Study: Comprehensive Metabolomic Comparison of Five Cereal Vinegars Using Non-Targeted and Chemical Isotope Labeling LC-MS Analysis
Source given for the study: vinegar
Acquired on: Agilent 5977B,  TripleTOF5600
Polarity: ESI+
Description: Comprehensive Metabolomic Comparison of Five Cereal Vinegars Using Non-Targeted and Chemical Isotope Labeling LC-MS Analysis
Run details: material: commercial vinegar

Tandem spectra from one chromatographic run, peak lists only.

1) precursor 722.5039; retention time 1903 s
722.514 100
705.460 22
705.495 20
247.207 10
617.413 6
291.232 6
133.087 5
705.428 4
335.254 4
291.217 4
309.189 3
415.259 3
131.067 3
175.095 2
165.091 2
71.088 2
89.059 1
177.108 1
265.175 1
579.348 1
89.066 1
245.186 1

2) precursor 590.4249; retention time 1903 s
590.433 100
573.409 64
291.230 55
573.377 48
133.085 31
247.212 18
89.064 17
71.086 17
335.262 16
177.108 15
573.358 14
147.083 11
279.149 9
273.215 9
121.071 6
165.100 5
165.091 2

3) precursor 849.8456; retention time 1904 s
849.836 100
368.143 8
625.238 7
367.116 6
281.096 6
539.204 5
282.122 5
557.240 3
711.245 2

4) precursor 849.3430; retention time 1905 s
849.344 100
453.173 16
367.139 9
471.189 7
711.290 7
281.107 6
539.193 4
374.218 3
729.304 2

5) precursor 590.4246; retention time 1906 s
590.418 100
573.394 86
291.230 41
573.431 29
209.119 15
133.084 13
177.111 11
247.201 10
447.269 9
89.064 9
85.103 8
221.142 8
447.259 7
165.086 6
121.068 6
71.087 5
247.210 4
117.071 3
265.161 3
447.278 2
335.244 2

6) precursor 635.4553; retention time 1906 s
635.456 100
618.418 40
248.202 20
618.455 17
133.083 13
291.228 10
354.225 7
492.291 4
89.060 3
147.075 3
336.263 2
71.087 1
150.099 1
121.064 1

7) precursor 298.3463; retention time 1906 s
298.344 100
282.055 25
249.994 23
282.039 18
266.014 18
190.999 12
208.026 7
249.979 6
248.991 5
73.047 5
266.035 4
74.099 4
248.976 3
192.001 3
179.996 3
156.889 2
265.013 2
215.894 2
206.023 2
206.007 1
91.050 1
73.054 1
282.145 1
205.015 1

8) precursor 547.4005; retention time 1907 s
530.373 100
530.358 52
248.213 15
291.221 13
193.011 11
177.111 10
305.139 10
292.247 10
247.197 9
133.081 9
121.069 8
133.090 7
292.232 3
89.062 3

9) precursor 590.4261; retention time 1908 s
590.422 100
573.395 73
291.230 29
447.253 12
247.205 11
529.390 7
89.061 6
133.084 6
177.113 6
335.259 6
165.090 5
221.144 5
317.249 5
163.116 3
121.065 3
147.081 3
85.104 3
273.221 3
265.157 3
379.293 2
549.189 2
175.099 2
253.144 2
71.084 2
403.216 2
135.080 2
211.121 2
87.051 2

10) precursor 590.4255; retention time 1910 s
590.418 100
573.395 64
247.209 54
291.231 27
573.424 18
447.245 16
133.084 16
573.358 15
89.060 12
163.112 9
335.262 8
177.118 7
121.067 6
447.259 6
175.100 5
147.073 3
135.083 3
71.087 2
221.132 2
209.115 2
177.104 2
165.094 2

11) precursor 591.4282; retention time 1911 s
574.396 100
292.238 50
165.086 27
336.245 14
255.161 13
89.058 10
291.233 9
90.061 8
71.086 4

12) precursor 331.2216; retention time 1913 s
331.217 100
313.036 80
98.985 47
241.044 18
139.056 7
195.044 5

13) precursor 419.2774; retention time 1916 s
419.274 100
149.021 34
85.098 3
167.028 3
57.073 2

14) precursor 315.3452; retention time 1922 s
315.347 100
282.057 91
280.224 44
249.984 41
86.101 40
188.889 36
245.082 35
158.893 23
55.060 19
297.117 13
242.064 12
58.070 11
84.961 10
187.104 10
240.843 6
219.013 6
95.084 4
73.054 3

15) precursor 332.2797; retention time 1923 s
240.268 100
91.054 89
240.286 21
58.069 7

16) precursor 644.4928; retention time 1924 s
644.490 100
459.280 58
133.086 12
177.113 10
89.060 9
265.158 3
221.138 3
415.249 2
371.240 2
283.166 2
627.480 2
175.093 1
441.265 1

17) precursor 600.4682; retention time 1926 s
415.250 100
600.463 95
133.086 21
89.061 16
177.110 15
583.435 7
221.137 6
371.235 6
327.202 4

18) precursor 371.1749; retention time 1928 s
266.998 100
250.967 46
355.072 39
73.048 34
281.050 28
248.990 21
265.019 18
285.000 9
129.053 9
222.934 8
178.960 7
147.064 6
133.009 6
205.019 5
111.043 4
268.975 4
207.025 3
101.058 3
207.037 3
149.044 2
83.049 2
69.072 2

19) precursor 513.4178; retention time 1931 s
327.202 100
328.202 76
513.419 53
133.086 38
177.110 33
89.061 31
178.110 20
495.375 17
134.090 16
481.319 16
495.352 14
381.302 12
284.170 11
483.346 9
90.065 8
380.150 8
496.409 7
195.121 4
385.171 4
381.279 4
289.175 4
266.171 3
222.140 3
87.045 3
496.388 2
455.311 2
181.114 2

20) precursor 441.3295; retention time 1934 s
256.266 100
315.154 81
230.244 72
212.233 67
89.061 22

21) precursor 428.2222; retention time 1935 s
428.221 100
267.155 28
319.308 19
102.130 14
336.313 9
368.194 7
254.253 6

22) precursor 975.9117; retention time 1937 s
975.918 100
453.158 14
883.320 13
241.107 13
680.285 11
155.072 11
797.308 9
431.189 9
711.296 6
69.036 5
625.240 4
155.066 2

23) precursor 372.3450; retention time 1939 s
268.000 100
356.075 58
251.970 49
266.997 44
73.048 39
282.054 24
250.968 22
266.017 18
248.991 18
372.347 15
223.936 14
269.980 13
74.050 12
281.053 11
249.994 10
208.012 10
355.093 10
311.304 9
129.054 9
178.961 7
149.046 7
101.060 6
222.941 6
206.016 5
111.043 5
268.970 5
133.013 5
179.966 4

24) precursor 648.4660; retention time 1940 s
631.446 100
305.244 43
133.084 31
261.217 28
491.276 22
631.410 16
207.136 6
177.113 3
165.098 3

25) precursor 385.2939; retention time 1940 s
385.291 100
324.328 11
324.318 9
339.342 7
339.354 5
90.978 4
83.087 1

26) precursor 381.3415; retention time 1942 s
195.121 100
102.126 57
133.083 52
280.097 50
233.016 46
261.044 39
335.162 33
149.023 29
263.894 29
253.154 28
90.064 28
206.970 26
335.217 22
134.973 21
113.032 19
234.957 18
103.133 18
196.121 17
298.873 10
59.054 9
56.970 9
172.857 8
112.999 6
110.973 6
57.072 5

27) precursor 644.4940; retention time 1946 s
644.485 100
627.477 23
89.059 12
627.433 8
133.085 7
257.242 5
169.197 3
177.110 2
87.042 1

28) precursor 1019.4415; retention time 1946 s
1019.438 100
643.244 11
431.186 9
155.065 6
367.136 6
797.339 6
345.156 6
241.113 5
69.039 5
155.073 4
816.309 3
259.115 2

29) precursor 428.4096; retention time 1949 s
428.407 100
256.262 85
199.169 51
227.196 49
228.233 25
271.152 8
88.075 6
271.165 2

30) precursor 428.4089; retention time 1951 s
428.405 100
228.236 35
256.266 25
199.164 21
227.200 16
121.063 4
69.074 2

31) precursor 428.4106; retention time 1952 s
428.416 100
227.213 27
199.173 25
165.089 20
228.234 13
171.137 12
227.195 9
256.255 8
256.268 7
284.295 6
95.084 2

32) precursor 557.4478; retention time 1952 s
540.402 100
372.244 51
540.373 40
372.230 33
133.085 30
89.064 16

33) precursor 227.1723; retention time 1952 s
184.100 100
211.029 42
56.965 37
93.066 28
156.067 27
55.060 25
57.936 17
84.964 13
79.052 13
100.935 7
68.057 6

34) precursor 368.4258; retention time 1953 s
368.424 100
279.089 14
184.892 13
60.083 8
101.057 5
279.113 4

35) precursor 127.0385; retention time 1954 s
57.937 100
59.933 84
98.967 41
100.960 31
84.966 23
85.937 21
57.942 16
81.034 5

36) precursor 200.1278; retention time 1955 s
200.124 100
126.092 56
84.082 52
84.045 32
96.080 28
154.157 26
138.093 25
182.119 19
71.934 6
56.056 5

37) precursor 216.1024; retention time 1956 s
198.107 100
70.068 24
71.049 22
126.090 22
145.074 16
57.937 8
55.061 6
83.045 5
82.072 5
154.085 3
55.054 3

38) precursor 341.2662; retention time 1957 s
152.063 100
165.067 69
91.051 63
265.059 59
229.034 45
215.031 44
65.043 19
165.075 19
247.047 19
151.049 15
228.095 9
227.092 9

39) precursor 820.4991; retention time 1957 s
820.490 100
699.424 25
177.110 13
373.198 12
133.083 11
89.063 9
209.126 5

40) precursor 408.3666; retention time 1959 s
149.022 100
71.087 34
121.026 13
69.035 5

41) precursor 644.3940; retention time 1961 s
523.291 100
459.271 52
523.326 48
89.057 23
419.254 21
315.192 19
177.112 19
627.454 18
105.070 16
121.069 15
133.091 14
627.480 13
133.083 10
644.399 9
557.169 8

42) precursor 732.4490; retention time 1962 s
732.439 100
611.360 54
715.434 54
715.405 28
507.297 22
403.223 20
373.219 18
133.086 16
177.110 13
105.071 13
121.062 12
715.515 11
353.181 10
131.088 6
329.182 5
269.147 4
251.154 4
89.062 4
117.089 1
87.043 1

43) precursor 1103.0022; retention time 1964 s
1103.017 100
413.173 23
155.071 19
241.102 13
604.243 13
327.143 11
431.199 11
345.165 8
517.236 4
1094.521 3
259.109 3
173.085 1
69.036 1

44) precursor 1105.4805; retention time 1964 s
1105.469 100
155.067 10
241.107 6
557.220 6
385.152 5
345.151 3
327.149 3
173.077 3
259.122 2

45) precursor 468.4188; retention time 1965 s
283.175 100
451.355 87
133.088 45
89.062 35
177.114 28
73.069 18
451.411 17
468.423 13
257.243 11
81.070 11
69.073 9
126.970 8
121.099 8
177.101 7
221.150 5
109.097 5
71.089 4
93.071 3
311.283 3
279.097 3

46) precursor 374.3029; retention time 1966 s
374.302 100
269.996 44
268.999 31
358.074 25
253.969 22
251.979 21
284.045 20
267.996 16
73.051 15
252.968 12
225.940 9
268.021 9
266.998 9
75.043 7
201.048 6
74.048 6
288.005 6
250.995 5
252.956 5
287.012 5
283.057 5
357.123 3
274.157 3
223.929 3
224.072 3
98.984 3
207.995 3
204.998 3

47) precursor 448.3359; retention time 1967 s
285.233 100
185.083 54
157.011 36
150.027 35
149.022 35
89.064 34
129.014 23
209.017 21
208.029 20
361.226 18
340.210 9
73.036 4

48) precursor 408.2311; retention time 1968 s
251.045 100
408.234 31
153.069 10
149.028 8
152.062 6
215.026 6
233.029 5
176.062 3
175.020 3
149.020 2

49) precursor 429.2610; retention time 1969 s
429.257 100
317.132 35
89.076 3
338.328 3

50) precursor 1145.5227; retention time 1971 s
1145.537 100
327.139 29
517.212 17
155.067 17
241.104 10
345.136 10
689.292 9
259.118 8
345.169 6
173.081 4
69.034 3
517.249 2

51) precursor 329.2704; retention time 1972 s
98.985 100
80.974 17
75.028 12
287.220 10
250.998 9
174.989 8
208.029 6
